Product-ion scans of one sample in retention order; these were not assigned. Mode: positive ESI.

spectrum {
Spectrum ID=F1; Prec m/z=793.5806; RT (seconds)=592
#m/z;intensité [%]
117.092;100
175.134;92
108.087;53
233.176;51
115.075;44
157.123;43
99.082;34
87.045;29
137.107;29
184.073;19
176.138;15
525.354;14
166.128;13
291.217;13
}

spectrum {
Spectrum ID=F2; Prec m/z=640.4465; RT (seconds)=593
#m/z;intensité [%]
640.447;100
173.152;4
337.105;3
325.202;3
637.548;2
115.112;2
411.365;1
637.446;1
369.265;1
637.948;1
231.196;1
385.192;1
174.163;1
}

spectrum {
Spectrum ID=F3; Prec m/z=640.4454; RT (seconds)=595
#m/z;intensité [%]
640.447;100
173.154;4
115.113;2
637.538;2
231.193;1
337.103;1
117.095;1
81.033;1
429.288;1
}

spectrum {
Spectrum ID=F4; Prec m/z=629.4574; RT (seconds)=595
#m/z;intensité [%]
173.155;100
115.113;58
117.092;35
369.261;17
231.195;14
175.132;13
411.365;12
371.240;12
429.285;11
427.302;10
543.386;9
185.133;9
311.218;9
487.322;8
}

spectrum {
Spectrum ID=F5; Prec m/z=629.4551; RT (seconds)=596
#m/z;intensité [%]
173.154;100
115.113;55
117.091;33
371.239;20
231.196;15
369.261;15
174.157;13
429.285;12
311.221;12
445.313;10
427.302;9
101.099;8
387.271;8
345.207;8
}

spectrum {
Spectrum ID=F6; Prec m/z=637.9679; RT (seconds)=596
#m/z;intensité [%]
173.154;100
115.113;66
117.092;29
231.193;22
337.104;18
635.484;15
233.175;13
289.239;13
621.417;10
369.260;10
429.283;8
174.154;8
347.282;8
185.133;8
}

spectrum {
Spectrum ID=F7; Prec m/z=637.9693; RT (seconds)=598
#m/z;intensité [%]
173.154;100
115.113;44
117.092;29
231.195;18
174.156;11
289.236;9
429.283;8
325.199;8
635.449;8
233.175;8
175.134;7
487.321;7
621.422;7
313.195;7
}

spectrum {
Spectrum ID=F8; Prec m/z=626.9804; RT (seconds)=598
#m/z;intensité [%]
624.034;100
173.154;19
623.032;16
115.113;11
625.038;9
542.012;7
117.093;5
541.005;4
}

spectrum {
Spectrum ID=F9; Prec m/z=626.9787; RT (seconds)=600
#m/z;intensité [%]
624.034;100
623.032;23
173.154;12
625.034;11
542.012;7
115.113;5
477.996;4
}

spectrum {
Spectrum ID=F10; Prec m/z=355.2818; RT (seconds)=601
#m/z;intensité [%]
355.281;100
184.075;8
}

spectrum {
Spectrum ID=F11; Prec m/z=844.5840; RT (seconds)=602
#m/z;intensité [%]
844.584;100
679.462;6
505.335;6
447.293;6
621.421;6
389.251;6
563.378;5
117.092;5
795.542;4
737.506;4
186.125;4
175.133;3
115.077;3
157.103;3
}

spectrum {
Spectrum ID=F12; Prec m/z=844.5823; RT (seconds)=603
#m/z;intensité [%]
844.584;100
117.092;7
447.292;7
621.422;7
505.336;7
563.377;6
679.459;6
175.134;5
186.124;4
737.497;4
389.252;4
157.104;3
680.461;2
215.146;2
}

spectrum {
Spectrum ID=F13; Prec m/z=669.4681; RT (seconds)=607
#m/z;intensité [%]
669.468;100
173.154;4
115.113;3
231.197;1
214.159;1
371.236;1
365.133;1
311.221;1
117.093;1
325.197;1
666.467;1
}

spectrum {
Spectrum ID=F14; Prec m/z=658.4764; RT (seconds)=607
#m/z;intensité [%]
173.154;100
115.112;47
117.092;23
231.194;22
174.158;12
401.229;11
487.329;11
369.259;10
429.284;10
311.220;10
371.237;10
175.131;9
658.471;9
101.098;8
}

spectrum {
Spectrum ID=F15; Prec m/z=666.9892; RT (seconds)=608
#m/z;intensité [%]
173.154;100
115.112;49
231.196;29
117.092;24
663.460;23
185.135;15
365.136;14
369.266;12
429.286;11
175.133;9
311.224;9
664.469;9
214.155;8
233.177;8
}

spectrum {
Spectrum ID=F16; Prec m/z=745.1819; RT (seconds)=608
#m/z;intensité [%]
745.181;100
117.092;12
438.289;12
389.248;11
467.308;10
737.500;9
496.331;9
447.291;8
409.268;7
525.351;7
679.456;6
621.420;6
175.133;5
525.854;5
}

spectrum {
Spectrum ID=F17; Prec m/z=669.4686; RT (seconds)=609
#m/z;intensité [%]
669.468;100
173.154;4
115.113;2
231.193;1
185.135;1
369.262;1
174.156;1
117.091;1
365.132;1
487.323;1
}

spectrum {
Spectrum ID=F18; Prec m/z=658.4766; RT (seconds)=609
#m/z;intensité [%]
173.154;100
115.112;46
117.091;31
429.284;17
369.263;17
231.198;16
311.219;16
371.238;13
81.034;11
174.158;10
175.134;10
487.325;10
233.174;9
485.346;9
}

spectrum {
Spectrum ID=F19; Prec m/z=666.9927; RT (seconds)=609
#m/z;intensité [%]
173.154;100
115.112;56
117.092;20
231.193;17
214.156;17
174.157;10
371.238;10
175.133;10
664.475;8
387.276;8
663.462;8
325.199;7
185.132;7
81.032;7
}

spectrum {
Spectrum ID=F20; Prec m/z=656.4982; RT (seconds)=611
#m/z;intensité [%]
173.154;100
115.113;43
117.091;19
369.258;15
231.195;14
429.281;13
371.241;13
338.111;13
485.342;12
174.158;12
175.133;10
339.108;10
543.385;10
115.076;8
}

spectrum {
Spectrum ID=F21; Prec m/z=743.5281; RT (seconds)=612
#m/z;intensité [%]
438.290;100
117.091;72
467.312;71
737.503;66
563.376;62
447.296;58
389.252;56
496.328;56
679.459;56
525.354;55
409.269;52
467.811;52
621.420;48
505.338;47
}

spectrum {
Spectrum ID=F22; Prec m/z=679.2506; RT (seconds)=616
#m/z;intensité [%]
365.136;100
337.105;52
366.138;21
338.108;11
}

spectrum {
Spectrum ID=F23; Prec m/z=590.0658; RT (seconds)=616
#m/z;intensité [%]
590.067;100
174.073;9
447.290;8
203.091;7
232.113;7
563.372;6
117.092;6
365.143;5
333.206;5
249.062;5
155.078;5
505.330;4
389.253;4
209.030;4
}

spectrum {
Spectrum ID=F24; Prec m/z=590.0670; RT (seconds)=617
#m/z;intensité [%]
590.068;100
174.072;8
447.292;7
203.093;7
232.114;6
249.062;5
389.252;5
261.133;5
251.058;4
409.266;4
563.381;4
175.070;4
505.331;4
307.108;3
}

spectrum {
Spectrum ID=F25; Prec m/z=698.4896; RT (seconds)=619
#m/z;intensité [%]
698.489;100
173.151;6
115.112;4
429.286;1
487.307;1
185.134;1
371.238;1
231.195;1
622.026;1
81.033;1
214.150;1
117.092;1
695.496;1
311.217;1
}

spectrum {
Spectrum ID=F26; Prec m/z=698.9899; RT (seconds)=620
#m/z;intensité [%]
698.990;100
173.154;10
115.112;6
174.156;2
231.199;2
185.134;2
371.241;1
117.090;1
369.265;1
429.285;1
311.217;1
116.115;1
503.349;1
487.324;1
}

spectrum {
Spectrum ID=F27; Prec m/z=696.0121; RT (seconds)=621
#m/z;intensité [%]
173.154;100
115.113;49
117.091;34
231.199;25
185.134;23
369.261;14
174.157;14
116.115;10
311.216;9
371.239;8
429.281;8
255.154;8
214.154;8
175.131;7
}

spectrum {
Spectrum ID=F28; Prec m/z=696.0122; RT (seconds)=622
#m/z;intensité [%]
173.154;100
115.112;41
231.197;23
117.093;16
174.159;11
175.133;10
214.154;10
233.178;10
371.238;10
429.283;8
369.258;8
185.132;8
487.322;7
243.171;6
}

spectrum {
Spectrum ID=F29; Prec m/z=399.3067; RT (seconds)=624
#m/z;intensité [%]
399.308;100
396.420;30
397.424;15
144.135;6
115.965;5
145.140;4
116.975;3
135.972;2
187.152;2
397.291;2
147.115;2
}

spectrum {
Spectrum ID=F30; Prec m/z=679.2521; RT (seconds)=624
#m/z;intensité [%]
365.136;100
337.104;40
366.141;23
338.106;10
117.091;4
}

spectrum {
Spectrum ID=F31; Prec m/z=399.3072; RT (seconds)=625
#m/z;intensité [%]
399.306;100
396.418;17
397.421;7
144.138;5
116.973;5
117.961;3
133.976;3
397.287;3
118.967;3
135.971;2
115.963;2
}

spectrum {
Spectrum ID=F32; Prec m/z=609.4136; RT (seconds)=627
#m/z;intensité [%]
609.414;100
447.290;9
505.329;6
232.115;6
563.376;5
174.071;5
203.093;4
389.250;4
117.092;4
438.797;3
233.176;3
409.273;3
233.113;3
261.133;3
}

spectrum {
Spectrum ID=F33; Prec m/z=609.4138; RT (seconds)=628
#m/z;intensité [%]
609.414;100
232.114;8
447.295;8
563.379;7
505.333;7
389.252;6
203.094;6
174.073;6
313.201;5
249.064;4
506.338;4
438.288;4
117.091;4
423.188;3
}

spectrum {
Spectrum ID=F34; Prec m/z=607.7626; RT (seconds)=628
#m/z;intensité [%]
447.292;100
389.252;85
563.380;74
203.094;64
505.332;60
232.113;59
261.134;58
380.248;56
409.268;56
155.081;56
496.332;48
117.091;48
174.072;46
175.132;37
}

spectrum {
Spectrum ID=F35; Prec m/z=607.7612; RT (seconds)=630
#m/z;intensité [%]
447.292;100
117.092;96
505.334;93
232.116;92
389.250;88
563.377;80
203.091;74
174.073;61
409.268;50
261.134;49
155.079;40
99.081;39
175.133;39
249.059;37
}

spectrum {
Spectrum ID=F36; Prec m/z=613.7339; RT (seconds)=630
#m/z;intensité [%]
610.417;100
610.087;65
610.751;43
174.073;42
203.093;41
365.147;36
249.063;33
563.375;29
247.048;29
539.269;24
175.070;24
204.092;24
261.136;23
505.341;22
}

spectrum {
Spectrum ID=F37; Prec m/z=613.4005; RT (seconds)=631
#m/z;intensité [%]
610.083;100
610.416;66
609.751;46
174.072;17
610.751;15
203.094;14
563.377;14
249.059;13
505.336;13
209.031;13
365.144;10
247.049;10
232.115;9
423.190;9
}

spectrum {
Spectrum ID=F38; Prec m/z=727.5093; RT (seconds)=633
#m/z;intensité [%]
727.509;100
173.154;9
115.112;4
185.135;3
117.092;3
231.196;2
81.035;2
487.326;2
175.130;2
214.157;2
115.078;2
101.098;1
233.176;1
563.378;1
}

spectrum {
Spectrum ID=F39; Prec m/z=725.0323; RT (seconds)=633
#m/z;intensité [%]
173.154;100
115.112;57
231.194;40
117.092;36
175.134;28
108.086;17
174.158;14
214.159;14
185.137;12
101.096;10
289.240;9
99.081;9
233.176;9
371.243;9
}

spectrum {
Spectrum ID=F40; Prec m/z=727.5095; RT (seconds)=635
#m/z;intensité [%]
727.511;100
173.153;12
115.112;5
185.133;2
371.240;2
117.091;2
231.198;2
108.087;2
214.155;2
679.461;2
289.235;2
99.082;1
311.218;1
175.132;1
}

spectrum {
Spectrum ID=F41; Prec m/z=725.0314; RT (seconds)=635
#m/z;intensité [%]
173.154;100
115.111;49
175.133;36
117.093;30
231.194;23
429.281;14
174.159;13
214.155;10
99.081;10
185.132;9
545.364;9
}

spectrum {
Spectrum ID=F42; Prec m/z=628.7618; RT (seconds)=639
#m/z;intensité [%]
628.762;100
505.337;11
447.291;10
563.379;10
621.417;9
317.175;8
389.253;7
117.092;7
232.115;6
467.305;6
409.265;5
496.329;5
525.349;5
438.288;5
}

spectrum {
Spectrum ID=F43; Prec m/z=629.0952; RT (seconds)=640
#m/z;intensité [%]
629.096;100
317.173;11
447.293;11
621.419;10
563.374;8
389.256;7
203.095;6
232.114;5
409.269;5
380.246;5
467.309;5
249.063;4
496.328;4
175.134;4
}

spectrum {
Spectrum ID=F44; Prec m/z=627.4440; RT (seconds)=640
#m/z;intensité [%]
624.033;100
625.037;15
447.292;13
317.170;12
505.334;11
621.419;10
389.251;10
563.374;9
117.092;8
467.314;8
203.094;8
542.012;8
232.113;8
175.135;7
}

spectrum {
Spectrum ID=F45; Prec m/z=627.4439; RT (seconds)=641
#m/z;intensité [%]
624.034;100
625.038;20
447.293;19
505.337;19
563.374;14
389.251;13
409.266;12
117.092;11
621.413;10
186.123;10
371.241;9
542.005;9
232.113;9
174.073;8
}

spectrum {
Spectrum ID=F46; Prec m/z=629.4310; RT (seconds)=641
#m/z;intensité [%]
629.431;100
621.419;16
447.291;16
505.331;16
389.251;16
563.375;12
117.091;9
203.092;9
409.266;8
317.172;8
174.074;7
467.313;7
496.334;7
438.285;6
}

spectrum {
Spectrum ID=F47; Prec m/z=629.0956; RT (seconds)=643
#m/z;intensité [%]
629.096;100
447.291;9
621.418;9
505.334;8
389.252;7
563.371;6
117.091;6
409.269;5
380.248;5
438.292;5
174.073;4
622.423;3
175.132;3
232.114;3
}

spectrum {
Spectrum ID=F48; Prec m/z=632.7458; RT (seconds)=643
#m/z;intensité [%]
629.431;100
629.767;61
629.094;48
630.104;18
174.074;17
249.064;10
307.104;9
203.093;9
563.375;9
621.418;7
175.071;7
365.148;6
630.434;6
505.332;6
}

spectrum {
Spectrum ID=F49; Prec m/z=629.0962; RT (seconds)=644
#m/z;intensité [%]
629.096;100
447.293;11
563.378;9
505.338;9
621.418;9
389.251;7
409.264;6
117.092;6
467.314;5
174.073;5
380.247;5
496.334;4
438.286;4
313.199;4
}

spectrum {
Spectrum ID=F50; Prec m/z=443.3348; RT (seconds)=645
#m/z;intensité [%]
443.335;100
179.069;11
389.168;9
315.097;9
259.033;6
333.100;4
177.030;4
}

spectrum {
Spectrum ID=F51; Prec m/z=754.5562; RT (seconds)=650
#m/z;intensité [%]
117.092;100
173.154;79
467.307;72
505.337;63
115.113;57
157.120;52
447.299;49
175.133;47
389.252;45
233.176;42
99.082;42
621.416;38
525.351;38
438.287;37
}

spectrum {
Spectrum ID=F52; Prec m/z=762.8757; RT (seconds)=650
#m/z;intensité [%]
438.286;100
117.092;95
563.377;89
467.311;87
175.134;84
389.255;83
447.291;76
679.457;75
496.327;71
737.505;69
380.246;65
621.418;64
409.264;64
233.177;59
}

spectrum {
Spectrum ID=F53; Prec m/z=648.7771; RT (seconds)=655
#m/z;intensité [%]
648.778;100
337.104;60
447.292;19
438.287;18
621.419;17
389.252;17
409.269;15
117.091;14
563.379;14
467.313;10
505.330;10
380.249;10
622.425;8
175.132;8
}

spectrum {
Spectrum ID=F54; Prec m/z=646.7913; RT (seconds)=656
#m/z;intensité [%]
447.293;100
505.334;88
389.251;82
117.091;79
563.376;72
438.286;72
337.105;71
467.310;60
621.422;60
175.134;51
99.081;46
409.272;41
380.244;41
115.076;39
}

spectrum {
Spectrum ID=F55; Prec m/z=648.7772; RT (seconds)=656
#m/z;intensité [%]
648.777;100
337.104;29
447.293;19
505.336;17
621.419;13
389.251;12
467.310;11
563.376;10
438.289;10
409.267;10
380.247;9
496.332;9
438.788;8
351.230;7
}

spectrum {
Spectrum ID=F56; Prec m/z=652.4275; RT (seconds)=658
#m/z;intensité [%]
649.112;100
337.105;95
648.779;93
649.447;57
174.072;32
249.063;23
338.107;23
203.092;22
649.784;19
232.112;19
209.033;19
307.103;18
481.233;17
648.443;14
}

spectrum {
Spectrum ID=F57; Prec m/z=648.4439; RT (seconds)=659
#m/z;intensité [%]
648.443;100
447.293;13
337.104;12
505.336;10
389.250;10
621.419;9
563.377;9
438.287;7
409.269;7
467.308;6
313.197;6
117.092;6
380.246;5
175.133;5
}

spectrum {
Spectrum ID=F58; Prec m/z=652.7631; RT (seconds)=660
#m/z;intensité [%]
337.104;100
649.115;70
649.450;34
203.092;28
174.072;26
621.414;22
249.061;18
338.107;18
649.778;14
232.111;14
307.104;14
175.069;14
539.270;13
563.373;13
}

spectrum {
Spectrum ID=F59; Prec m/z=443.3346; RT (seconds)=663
#m/z;intensité [%]
443.335;100
389.172;17
179.067;16
259.033;11
315.100;10
333.106;10
371.160;4
441.313;4
133.976;4
177.031;4
441.357;3
}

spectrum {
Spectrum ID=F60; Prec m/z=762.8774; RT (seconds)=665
#m/z;intensité [%]
409.269;100
467.310;98
117.091;92
563.382;82
554.875;78
380.248;76
679.455;76
496.330;75
505.341;75
621.414;75
175.131;75
447.294;68
186.124;67
438.290;64
}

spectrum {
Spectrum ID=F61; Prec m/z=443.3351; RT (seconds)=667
#m/z;intensité [%]
443.334;100
389.167;12
315.096;12
179.066;6
333.109;6
177.028;4
117.960;4
441.319;3
371.162;3
}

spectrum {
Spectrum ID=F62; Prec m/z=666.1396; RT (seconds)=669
#m/z;intensité [%]
447.292;100
389.250;94
505.334;88
117.090;85
409.268;79
563.373;69
621.416;63
438.293;56
175.134;49
445.275;43
232.114;38
380.247;37
496.330;37
467.812;36
}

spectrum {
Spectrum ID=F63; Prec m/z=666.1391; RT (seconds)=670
#m/z;intensité [%]
447.292;100
621.421;98
117.091;94
389.248;89
563.377;83
467.308;74
505.334;70
175.134;69
438.289;67
409.269;57
496.332;56
380.248;53
313.200;41
115.075;39
}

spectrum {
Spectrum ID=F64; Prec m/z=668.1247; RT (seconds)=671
#m/z;intensité [%]
668.124;100
447.291;18
621.420;15
505.333;15
389.252;14
467.312;13
438.288;12
409.268;12
175.132;11
563.376;11
496.327;10
380.245;9
117.091;9
313.198;7
}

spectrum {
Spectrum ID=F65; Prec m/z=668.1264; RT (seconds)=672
#m/z;intensité [%]
668.125;100
447.292;19
389.251;15
505.333;14
438.286;14
621.421;13
409.267;13
563.378;13
467.310;13
117.092;12
175.133;10
380.249;9
496.332;9
525.354;8
}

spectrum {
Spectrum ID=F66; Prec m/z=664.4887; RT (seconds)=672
#m/z;intensité [%]
447.294;100
505.334;96
621.421;82
389.250;77
563.376;75
409.268;64
438.287;57
117.092;56
496.329;54
467.310;54
175.133;52
186.124;51
380.247;39
525.350;37
}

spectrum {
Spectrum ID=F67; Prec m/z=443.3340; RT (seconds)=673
#m/z;intensité [%]
443.335;100
389.175;14
315.099;10
179.069;10
333.107;10
441.325;9
259.036;6
440.474;5
191.003;4
390.176;3
}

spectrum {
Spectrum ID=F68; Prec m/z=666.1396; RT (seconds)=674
#m/z;intensité [%]
447.292;100
389.251;69
438.288;64
505.334;64
467.311;64
409.270;60
175.133;59
117.092;59
563.377;58
621.416;44
313.200;35
380.247;34
438.789;33
186.124;31
}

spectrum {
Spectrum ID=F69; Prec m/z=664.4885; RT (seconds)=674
#m/z;intensité [%]
505.334;100
447.294;99
621.418;99
563.379;80
117.092;64
175.133;64
409.268;62
389.250;62
467.308;60
496.331;54
438.286;53
380.246;53
313.199;46
157.122;43
}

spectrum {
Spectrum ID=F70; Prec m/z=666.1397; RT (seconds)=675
#m/z;intensité [%]
447.292;100
621.419;77
563.377;75
505.335;73
389.251;70
117.091;67
438.288;62
409.267;60
175.134;59
467.310;58
380.246;55
186.124;47
313.198;44
438.789;40
}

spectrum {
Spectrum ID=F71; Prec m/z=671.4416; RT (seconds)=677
#m/z;intensité [%]
668.125;100
667.791;82
668.461;61
668.796;25
423.189;7
174.072;7
669.123;7
232.115;6
667.455;5
621.421;5
307.101;5
249.061;4
365.148;4
389.251;4
}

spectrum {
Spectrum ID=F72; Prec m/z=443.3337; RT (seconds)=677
#m/z;intensité [%]
443.335;100
389.171;14
333.107;12
179.068;9
259.035;8
315.095;7
353.184;6
189.005;5
441.322;5
352.675;5
371.160;5
117.962;4
343.166;4
163.075;3
}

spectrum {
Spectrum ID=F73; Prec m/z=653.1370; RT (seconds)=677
#m/z;intensité [%]
337.104;100
117.092;22
338.109;19
108.086;14
175.133;12
389.250;11
447.294;10
157.123;10
137.107;10
233.174;9
505.339;8
621.423;7
87.047;6
99.082;6
}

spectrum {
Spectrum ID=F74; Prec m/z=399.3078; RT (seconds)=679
#m/z;intensité [%]
399.310;100
352.679;14
353.182;8
353.678;7
115.964;7
116.972;6
264.101;4
117.961;4
147.116;4
191.140;3
397.298;3
248.069;3
328.038;3
}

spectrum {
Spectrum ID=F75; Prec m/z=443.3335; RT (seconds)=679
#m/z;intensité [%]
352.681;100
443.335;87
353.678;57
353.181;52
354.179;33
354.677;18
389.169;11
179.068;10
315.096;9
403.199;8
333.109;7
259.032;7
355.179;6
344.658;6
}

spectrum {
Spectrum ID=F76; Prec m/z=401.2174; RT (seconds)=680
#m/z;intensité [%]
399.307;100
352.678;45
353.181;28
353.676;23
133.975;16
147.118;13
248.071;13
264.100;12
116.974;11
354.180;10
344.661;10
115.965;10
117.959;9
354.678;7
}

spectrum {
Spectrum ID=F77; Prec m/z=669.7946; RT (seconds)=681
#m/z;intensité [%]
667.791;100
667.457;88
668.126;52
621.417;5
}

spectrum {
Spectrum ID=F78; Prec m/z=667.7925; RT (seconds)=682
#m/z;intensité [%]
667.792;100
447.293;12
621.423;10
117.092;9
389.250;9
467.310;9
438.289;9
505.334;9
563.379;9
409.268;8
380.247;6
409.770;5
175.133;5
496.333;4
}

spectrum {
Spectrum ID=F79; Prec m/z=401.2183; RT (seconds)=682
#m/z;intensité [%]
399.308;100
352.680;30
248.071;10
115.965;10
191.143;8
353.183;8
116.971;7
344.661;7
271.113;6
147.118;6
278.082;5
117.962;5
353.679;4
149.983;4
}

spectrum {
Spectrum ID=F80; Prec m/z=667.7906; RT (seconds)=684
#m/z;intensité [%]
667.792;100
447.295;11
389.251;10
505.334;8
409.269;8
467.311;7
621.424;7
563.375;7
186.126;6
525.351;6
438.288;5
380.246;5
117.091;5
371.241;4
}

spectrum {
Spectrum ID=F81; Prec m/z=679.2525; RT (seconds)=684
#m/z;intensité [%]
365.135;100
337.105;48
366.138;24
338.108;11
676.780;9
677.125;7
117.092;5
409.267;5
380.247;5
115.077;4
}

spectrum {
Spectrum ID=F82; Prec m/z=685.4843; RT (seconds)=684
#m/z;intensité [%]
117.092;100
505.335;88
438.290;86
679.460;86
467.310;83
621.411;77
563.379;75
115.077;70
389.251;70
447.290;66
175.132;59
409.270;57
157.122;48
380.246;47
}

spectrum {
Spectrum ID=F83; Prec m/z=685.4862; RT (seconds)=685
#m/z;intensité [%]
505.335;100
447.298;92
409.267;86
621.419;83
679.463;82
496.332;74
389.250;54
438.292;53
175.133;52
380.249;51
467.314;48
117.090;47
233.173;46
438.792;45
}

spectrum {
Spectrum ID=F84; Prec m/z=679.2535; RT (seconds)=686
#m/z;intensité [%]
365.135;100
337.105;45
366.140;24
338.108;8
438.285;6
677.129;6
677.455;5
676.781;5
505.341;5
175.134;4
621.413;4
447.293;4
}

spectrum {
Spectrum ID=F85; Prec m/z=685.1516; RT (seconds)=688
#m/z;intensité [%]
117.092;100
505.333;98
621.416;94
447.295;88
389.251;86
563.375;79
679.459;76
438.291;73
496.334;66
175.132;64
409.269;63
438.791;61
380.245;61
467.308;53
}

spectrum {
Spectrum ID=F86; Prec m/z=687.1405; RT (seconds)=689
#m/z;intensité [%]
687.139;100
679.462;14
447.293;12
563.378;11
438.288;11
505.337;10
621.421;10
467.312;10
389.251;9
409.268;9
117.092;8
496.328;8
380.246;7
186.125;7
}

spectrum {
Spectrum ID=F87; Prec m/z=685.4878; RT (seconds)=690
#m/z;intensité [%]
117.092;100
447.293;89
409.265;69
505.332;68
438.286;67
679.462;65
389.248;63
621.420;63
563.374;61
467.311;54
496.330;48
175.134;48
380.247;45
467.812;39
}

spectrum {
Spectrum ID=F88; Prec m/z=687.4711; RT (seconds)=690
#m/z;intensité [%]
687.472;100
447.293;15
389.249;14
409.269;14
505.337;14
679.462;13
438.287;13
467.312;12
496.332;11
621.417;11
380.247;9
563.381;9
117.092;9
525.353;8
}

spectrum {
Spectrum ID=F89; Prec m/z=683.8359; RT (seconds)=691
#m/z;intensité [%]
447.295;100
679.460;83
505.334;73
438.289;71
117.091;67
621.420;65
389.251;64
467.312;60
563.379;60
175.133;49
496.333;49
409.268;48
438.791;39
496.834;38
}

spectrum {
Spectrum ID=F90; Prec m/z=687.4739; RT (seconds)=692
#m/z;intensité [%]
687.473;100
447.294;15
621.423;14
679.461;13
409.269;13
438.288;13
389.249;12
563.379;12
505.334;11
467.309;10
380.244;10
496.330;9
186.124;7
175.133;7
}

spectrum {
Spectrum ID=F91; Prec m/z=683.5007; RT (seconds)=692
#m/z;intensité [%]
447.293;100
389.250;81
438.290;71
117.093;71
621.418;69
505.335;69
563.377;66
679.463;62
467.308;62
409.267;54
380.248;48
496.331;46
186.125;43
409.772;41
}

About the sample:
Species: Homo sapiens
MS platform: maXis
Study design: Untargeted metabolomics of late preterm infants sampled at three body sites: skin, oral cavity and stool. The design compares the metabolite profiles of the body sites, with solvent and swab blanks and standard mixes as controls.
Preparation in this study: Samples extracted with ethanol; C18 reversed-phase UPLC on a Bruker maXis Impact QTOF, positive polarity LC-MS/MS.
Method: C18 RP-UPLC maXis Impact positive mode
Material: oral cavity swab
Clinical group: healthy late preterm infant
